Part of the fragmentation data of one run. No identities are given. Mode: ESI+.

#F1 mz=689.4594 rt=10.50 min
strong (>30%): 309.1318 689.4611
medium (5-30%): 117.0906 157.1222 205.1025 217.2159 229.1199 259.1528 265.1478 311.1235 577.3253 645.4885 686.4599 687.4807

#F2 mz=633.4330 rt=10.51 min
strong (>30%): 250.2505 264.2694 521.3062 633.4334
medium (5-30%): 121.1037 241.1192 328.2137 465.2879 522.3073 523.3144 618.6056 618.6874 631.3942 631.4417

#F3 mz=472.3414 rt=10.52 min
strong (>30%): 332.2237 360.2177
medium (5-30%): 129.0724 158.0982 184.0786 204.1003 248.0915 251.0441 314.2093 333.2263 334.2227 342.2046 361.2195 472.3410

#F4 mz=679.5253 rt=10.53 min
strong (>30%): 391.2597 521.3935 677.4110
medium (5-30%): 279.1349 280.1296 297.1516 392.2639 393.2630 409.2687 437.3338 522.3956 567.4025 595.4653 679.5201

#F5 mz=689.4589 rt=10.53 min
strong (>30%): 689.4579
medium (5-30%): 111.1223 127.1135 236.1324 309.1259 320.1075 353.2676 354.2285 495.3446 521.3600 577.3356 670.1588 686.4634 687.4711

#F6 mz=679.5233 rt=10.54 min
strong (>30%): 279.1333 391.2586 409.2686 521.3912
medium (5-30%): 161.1316 335.1954 363.2625 392.2668 465.3300 578.4689 595.4626 621.4178 677.4130 679.5220

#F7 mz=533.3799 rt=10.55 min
strong (>30%): 282.2778
medium (5-30%): 84.9636 138.1313 266.1742 281.2940 283.2803 299.3057 336.7968 378.2961 379.2949 531.3146 531.4008 533.3790
weak (<5%): 424.8033

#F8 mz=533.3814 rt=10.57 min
strong (>30%): 282.2792
medium (5-30%): 107.0881 281.2951 299.3039 378.2957 421.2519 533.3782
weak (<5%): 121.1016 221.1896 222.2754 266.1715 299.3431 531.3117 531.4843

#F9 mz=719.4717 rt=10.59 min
strong (>30%): 264.2708 265.2680 719.4719
medium (5-30%): 279.0933 282.2799 518.4953 519.4956 520.5051 537.4972 577.5219 661.4761 715.5276 716.5068 717.5224

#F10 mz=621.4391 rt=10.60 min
strong (>30%): 264.2682 540.0077 619.3661 619.4148
medium (5-30%): 240.1945 265.2713 282.2764 393.9842 415.9625 475.9996 541.0121 558.0106 560.4235 621.4357

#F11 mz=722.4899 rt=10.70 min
strong (>30%): 120.0580 177.0869 244.1378 249.0727 267.0857 285.0954 311.1091 341.1589 371.2317 397.2241 407.2777 719.4703 720.4949 722.4857

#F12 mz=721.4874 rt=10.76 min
strong (>30%): 267.0850 721.4822
medium (5-30%): 99.0841 221.0840 242.2815 265.0703 341.1557 341.1820 391.2561 438.2425 659.4298 661.4669 719.4049 719.4753

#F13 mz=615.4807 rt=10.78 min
strong (>30%): 177.0888 193.1204 337.2333
medium (5-30%): 178.0928 194.1250 223.0619 241.0716 264.2664 309.2054 310.2055 338.2409 469.3534 497.3810 615.4788

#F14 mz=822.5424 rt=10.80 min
strong (>30%): 283.1194 819.5253 820.5437 822.5433
medium (5-30%): 137.1009 204.0566 235.0955 305.1816 309.1357 377.1716 524.3928 587.5452 760.5206 818.5634

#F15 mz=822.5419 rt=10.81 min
strong (>30%): 283.1180 762.5179 819.5229 820.5475 822.5457
medium (5-30%): 234.1790 263.0882 281.0991 285.1309 323.1149 760.5314 761.5276 818.5604 818.6558

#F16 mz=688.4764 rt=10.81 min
strong (>30%): 688.4719
medium (5-30%): 101.0600 123.1173 183.2132 210.0720 332.2095 362.2241 377.2721 464.2195 576.3516 577.3522 633.4421 685.4393 686.4461

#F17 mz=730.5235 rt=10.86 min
strong (>30%): 730.5225
medium (5-30%): 115.0756 184.0742 255.0846 279.0874 297.0962 337.1467 616.3739 618.3922 728.5056
weak (<5%): 205.1657 237.0759 245.1382 621.3691

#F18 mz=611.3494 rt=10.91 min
strong (>30%): 313.1815 553.3912
medium (5-30%): 88.0569 169.0467 209.1166 221.0445 239.0592 241.0769 263.1979 283.2109 314.1809 315.1777 554.3904 609.3307

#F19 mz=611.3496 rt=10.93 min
strong (>30%): 313.1794 553.3881 554.3918
medium (5-30%): 149.0633 165.1589 221.0634 225.0764 239.0529 313.2808 314.1828 457.2711 555.3859 609.3362 609.4968

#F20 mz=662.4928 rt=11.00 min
strong (>30%): 662.4963
medium (5-30%): 126.0643 177.0868 206.0511 260.1292 264.2647 311.2982 420.2267 420.3034 421.3109 495.2567 550.3772 551.3761 601.3602

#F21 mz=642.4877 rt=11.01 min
strong (>30%): 156.0637 193.0488 211.0584 229.0700 314.1929
medium (5-30%): 149.0612 185.0439 202.0716 296.1853 309.1325 315.2008 398.3209 426.3192 427.3229

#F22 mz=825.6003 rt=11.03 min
strong (>30%): 283.1185 334.1623 335.1700 350.1581 352.1776 477.3188 486.3540
medium (5-30%): 284.1207 306.1678 717.4877 770.5467 785.5422 821.5439 823.5731

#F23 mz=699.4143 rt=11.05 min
strong (>30%): 699.4126
medium (5-30%): 87.0467 249.1550 268.2751 279.0905 354.1911 397.3227 617.4174 645.4515 661.0814
weak (<5%): 150.1913 328.2857 374.0734 589.3002

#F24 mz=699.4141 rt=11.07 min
strong (>30%): 699.4131
medium (5-30%): 65.0402 88.0511 180.1051 225.0522 311.3026 312.2995 599.4916 632.4748 693.7939
weak (<5%): 138.1432 603.5381 604.3784 644.5753

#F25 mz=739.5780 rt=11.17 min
strong (>30%): 308.1482
medium (5-30%): 184.0765 244.1339 251.0911 269.1006 280.1581 288.1238 290.1381 306.1317 309.1494 326.1602 389.2098 684.5150 737.4812

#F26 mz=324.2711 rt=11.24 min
strong (>30%): 324.2704
medium (5-30%): 100.0232 101.0100 112.0226 121.0664 126.0331 146.0290 190.0324 193.2230 196.1046 212.0263 244.8744 249.0134 255.0408

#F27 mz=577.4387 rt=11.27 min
strong (>30%): 127.0772 295.1868 575.4238 577.4362
medium (5-30%): 101.0735 135.0065 187.1581 235.0881 253.1833 269.1751 299.3016 305.1693 325.2984 388.2132

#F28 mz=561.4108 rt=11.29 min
strong (>30%): 449.2844 450.2875 515.3276 559.3792 559.5167 561.4026
medium (5-30%): 150.1400 250.9402 282.2723 283.0227 310.3089 363.1733 453.4183 458.2906

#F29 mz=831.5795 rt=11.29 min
strong (>30%): 175.1296 203.1257 277.1090 283.9967 332.1499 334.1604 657.4569 661.4545 692.8035 719.4820 744.5399 828.5536 829.5706 831.5831

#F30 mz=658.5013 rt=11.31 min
strong (>30%): 656.4880 658.5016
medium (5-30%): 179.0710 225.0785 432.2353 544.3611 545.3682 546.3752 549.3452
weak (<5%): 151.0731 243.0879 437.2198 547.3806 601.4543

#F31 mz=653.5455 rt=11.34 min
strong (>30%): 225.0771 262.1092 264.1258 264.2664 544.3616
medium (5-30%): 190.1241 192.1395 220.0977 238.1102 265.2672 280.1167 282.2826 432.2324 545.3688

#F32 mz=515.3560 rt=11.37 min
strong (>30%): 515.3535
medium (5-30%): 119.9559 145.0950 175.1482 211.0956 243.2879 259.7900 283.2605 336.8025 343.2188 343.8267 389.2297 426.7867 465.2023

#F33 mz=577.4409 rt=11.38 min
strong (>30%): 251.1657 517.4355 575.4283 577.4459
medium (5-30%): 87.0486 107.9725 112.1262 133.1014 153.0576 207.1743 217.1488 269.1765 465.3184 515.4053

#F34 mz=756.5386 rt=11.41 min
strong (>30%): 184.0751 756.5414
medium (5-30%): 80.9483 107.0492 118.0931 166.9107 193.1296 274.1417 504.4207 552.4951 579.0158 644.4135 688.6255 697.4958

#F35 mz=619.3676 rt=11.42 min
strong (>30%): 264.2685 360.2969 393.9735 539.9998 558.0157 619.3691
medium (5-30%): 117.0564 207.9824 282.3415 359.0114 475.9953 495.9958 541.0097 557.4918

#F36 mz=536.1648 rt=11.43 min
strong (>30%): 149.0446 167.0551 264.2682 282.2797 299.0599 300.0620
medium (5-30%): 147.0658 262.2503 265.2707 281.2912 283.0342 299.3049 344.9789 360.0347

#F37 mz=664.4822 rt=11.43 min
strong (>30%): 225.0770 551.3520 661.4661 662.4667 664.4836
medium (5-30%): 179.0699 181.0871 207.0655 227.0895 489.3092 549.3419 552.3582 603.4551 660.5089

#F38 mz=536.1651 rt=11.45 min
strong (>30%): 264.2673 265.2682 282.2797 299.0612 344.9760
medium (5-30%): 149.0473 239.0910 262.2513 281.0507 282.0503 299.3085 301.0631 359.0247 415.0328

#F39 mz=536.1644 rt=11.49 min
strong (>30%): 264.2667 281.2952 282.2806 299.3065 300.0573
medium (5-30%): 282.0535 283.2800 299.0619 326.9796 341.0133 381.8016 415.0283 496.3645 520.5074

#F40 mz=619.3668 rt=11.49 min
strong (>30%): 264.2682 619.3673
medium (5-30%): 233.1723 248.0920 282.2764 334.9676 349.7080 393.9809 397.0962 403.3676 413.9835 551.6434 575.5970 617.5250

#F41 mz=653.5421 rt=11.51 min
strong (>30%): 264.1256 264.2678 282.2781 544.3606
medium (5-30%): 192.1371 207.0698 244.0925 265.1299 281.1188 487.0225 545.3663 551.3323 553.3217 587.3079

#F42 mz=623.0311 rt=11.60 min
strong (>30%): 111.1182 146.0040 207.9566 292.9337 351.1527 412.0423 418.2432 475.9918 478.9933 511.2557 540.0049 576.3761 619.3588 623.0387

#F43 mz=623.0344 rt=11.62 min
strong (>30%): 413.9738 477.9876 540.0062 541.0019 623.0314
medium (5-30%): 147.0194 204.9893 224.0276 264.2699 265.2742 392.9961 393.9844 415.9752 619.3631

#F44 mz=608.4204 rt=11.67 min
strong (>30%): 608.4199
medium (5-30%): 254.2799 282.2820 299.2993 325.3140 327.3438 377.2560 387.9014 401.3349 439.1997 560.9464 603.4207 606.4041 606.4911

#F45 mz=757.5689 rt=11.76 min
strong (>30%): 757.5649
medium (5-30%): 184.0739 193.1130 223.0585 227.2075 268.9725 293.8428 299.0635 355.0656 371.0992 516.3845 586.4225 645.4503 698.4893

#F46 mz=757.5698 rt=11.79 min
strong (>30%): 757.5695
medium (5-30%): 184.0719 371.0999 515.3760 645.4470
weak (<5%): 146.9809 223.0647 267.0135 281.0502 355.0722 429.1043 497.3469 543.3866 646.4570

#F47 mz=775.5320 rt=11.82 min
strong (>30%): 775.5290
medium (5-30%): 154.0205 184.0747 267.0900 283.0774 335.2166 391.2764 432.2492 534.9908 717.5259 772.6038 773.5294 773.5761 773.5826

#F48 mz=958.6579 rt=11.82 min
strong (>30%): 958.6550
medium (5-30%): 87.0485 229.1439 255.1490 389.0177 416.2489 423.2129 462.2697 566.3686 661.4594 884.3053 940.6590 954.6698 956.6365

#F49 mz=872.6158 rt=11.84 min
strong (>30%): 870.5995 872.6183
medium (5-30%): 200.1250 277.1075 306.1778 309.1380 362.1620 375.2230 379.1609 402.1868 437.2326 532.3262 629.3822 770.5480

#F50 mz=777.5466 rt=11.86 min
strong (>30%): 775.5336 777.5452
medium (5-30%): 175.0777 191.0711 265.0686 267.0864 268.0879 285.0962 335.2174 545.6281 663.4019 665.4276 719.4987 775.4465

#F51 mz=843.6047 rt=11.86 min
strong (>30%): 843.6033
medium (5-30%): 117.0927 155.1078 203.1269 233.0845 261.1757 294.1047 311.1127 582.4088 601.4106 608.4232 664.4736 783.5678 784.5722

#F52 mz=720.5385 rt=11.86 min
strong (>30%): 720.5392
medium (5-30%): 208.1053 280.1542 319.1121 366.1683 452.2963 548.4035 549.4074 551.3240 564.4245 565.4277 607.3718 608.4142 717.6611

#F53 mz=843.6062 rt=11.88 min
strong (>30%): 843.6086
medium (5-30%): 87.0476 177.1219 226.9321 260.1610 429.2755 435.3636 519.3386 761.6006 762.5888 783.5806 784.5843 840.6001 841.7216

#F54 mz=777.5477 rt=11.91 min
strong (>30%): 777.5469
medium (5-30%): 221.0820 257.0993 267.0867 285.0972 341.1579 715.5192 717.5259 775.5320
weak (<5%): 87.0486 295.1559 480.3644 666.4384 718.5161

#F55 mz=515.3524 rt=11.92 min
strong (>30%): 515.3569
medium (5-30%): 95.0859 123.0387 179.1326 193.8594 204.7952 212.1685 217.1047 233.1363 233.1879 256.2553 408.7962 476.9678 480.1727

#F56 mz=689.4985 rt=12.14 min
strong (>30%): 689.4962
medium (5-30%): 465.2491 577.3681 578.3671
weak (<5%): 89.0614 178.0518 240.0600 336.1451 338.0027 429.2757 505.7213 538.5974 573.8027 633.4230

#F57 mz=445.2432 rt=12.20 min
strong (>30%): 445.2408
medium (5-30%): 107.9686 152.1666 168.1461 171.9878 189.0139 295.1876 303.7807 356.2041 387.1942 389.2819 399.2308 443.2718 443.3219

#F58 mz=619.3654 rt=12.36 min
strong (>30%): 239.0927 619.3717
medium (5-30%): 204.0592 239.2002 260.9771 262.2664 264.2672 269.2464 320.2358 415.0053 415.9900 539.9950 541.0003 617.4734

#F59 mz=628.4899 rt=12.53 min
strong (>30%): 560.5024
medium (5-30%): 111.0619 161.1323 217.0439 219.0664 309.1747 332.2281 406.2293 559.5037 561.4277 561.5050 562.4510 562.5045 626.8201

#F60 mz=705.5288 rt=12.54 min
strong (>30%): 705.5261
medium (5-30%): 258.1722 279.1922 287.6813 290.1782 304.1588 335.2495 399.1806 533.3798 560.5009 561.4991 645.5115 702.5812 703.5138

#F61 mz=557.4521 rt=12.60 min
strong (>30%): 301.2132
medium (5-30%): 151.0936 183.0644 265.0673 302.2069 315.1681 355.2423 362.1772 419.2425 424.2023 474.9240 503.4149 530.8378 557.4487

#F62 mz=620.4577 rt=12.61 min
strong (>30%): 264.2676 560.4959 561.4985
medium (5-30%): 139.0578 174.2151 264.3099 384.9853 415.9904 455.9978 540.0139 573.3557 617.4700 618.4982 618.6062

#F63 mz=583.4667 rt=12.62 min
strong (>30%): 301.2113 302.2183
medium (5-30%): 93.0690 124.0857 132.9818 156.1119 246.1575 255.0596 290.3392 329.2509 430.9434 522.4658 563.5279 583.4649

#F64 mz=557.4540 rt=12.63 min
strong (>30%): 301.2153 302.2218
medium (5-30%): 82.9457 103.9985 133.0854 158.9644 209.0215 225.0433 239.1080 258.1141 371.1613 457.2621 524.8204 554.4778

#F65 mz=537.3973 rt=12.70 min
strong (>30%): 264.2691 537.3956
medium (5-30%): 252.2709 253.2740 265.2737 282.2805
weak (<5%): 369.2052 535.4747

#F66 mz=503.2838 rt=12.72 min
strong (>30%): 503.2841
medium (5-30%): 136.0648 145.1048 177.1086 190.0370 226.9590 230.1022 265.2754 270.1084 421.9551 457.2795 458.2833 501.3274 501.5109

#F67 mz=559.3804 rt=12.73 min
strong (>30%): 515.3210 557.4460 559.3826
medium (5-30%): 172.0449 258.0024 264.2695 282.2680 308.2310 409.3515 413.7592 516.3289 545.3787 545.6016 556.5536

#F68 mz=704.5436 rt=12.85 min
strong (>30%): 304.1566 495.2664 551.3253 607.3911 663.4540
medium (5-30%): 322.1646 323.1640 350.1628 462.2821 496.2719 608.3903 663.5377 701.4117 702.4116

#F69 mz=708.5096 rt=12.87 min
strong (>30%): 551.3275 607.3879 608.3978 663.4520 664.4518
medium (5-30%): 286.1415 495.2690 496.2701 551.1541 552.3281 553.3471 609.3969 665.4599 706.5086

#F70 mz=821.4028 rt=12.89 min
strong (>30%): 685.4342 686.4337
medium (5-30%): 145.0801 153.0668 156.1372 158.1250 163.0191 163.0597 216.9224 551.3134 649.4216 685.2723 685.5481 688.4383

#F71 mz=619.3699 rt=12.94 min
strong (>30%): 619.3693
medium (5-30%): 131.0300 242.9573 264.2670 264.9331 265.2050 467.4794 477.9948 484.1862 561.5043 573.3530 573.9849 614.5734 616.5927

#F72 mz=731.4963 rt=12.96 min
strong (>30%): 686.4412 687.4440
medium (5-30%): 184.0721 685.4351 688.4476 728.4649
weak (<5%): 203.1266 687.5658 704.4550

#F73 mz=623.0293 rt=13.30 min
strong (>30%): 540.0020 623.0326
medium (5-30%): 192.9693 200.9955 292.8316 324.0677 413.9743 415.9663 430.7261 457.9850 513.0244 541.0152 565.1353 621.0735

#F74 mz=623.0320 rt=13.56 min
strong (>30%): 477.9870 540.0065 558.0143 623.0307
medium (5-30%): 292.9187 333.9596 351.9661 353.9548 393.9731 395.9687 413.9662 415.9687 455.9842 475.9959

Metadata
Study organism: Homo sapiens
Acquired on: maXis
Preparation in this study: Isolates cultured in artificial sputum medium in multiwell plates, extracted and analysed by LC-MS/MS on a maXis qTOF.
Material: culture
Medium: artificial sputum medium
Data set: CF Strains ASM Media
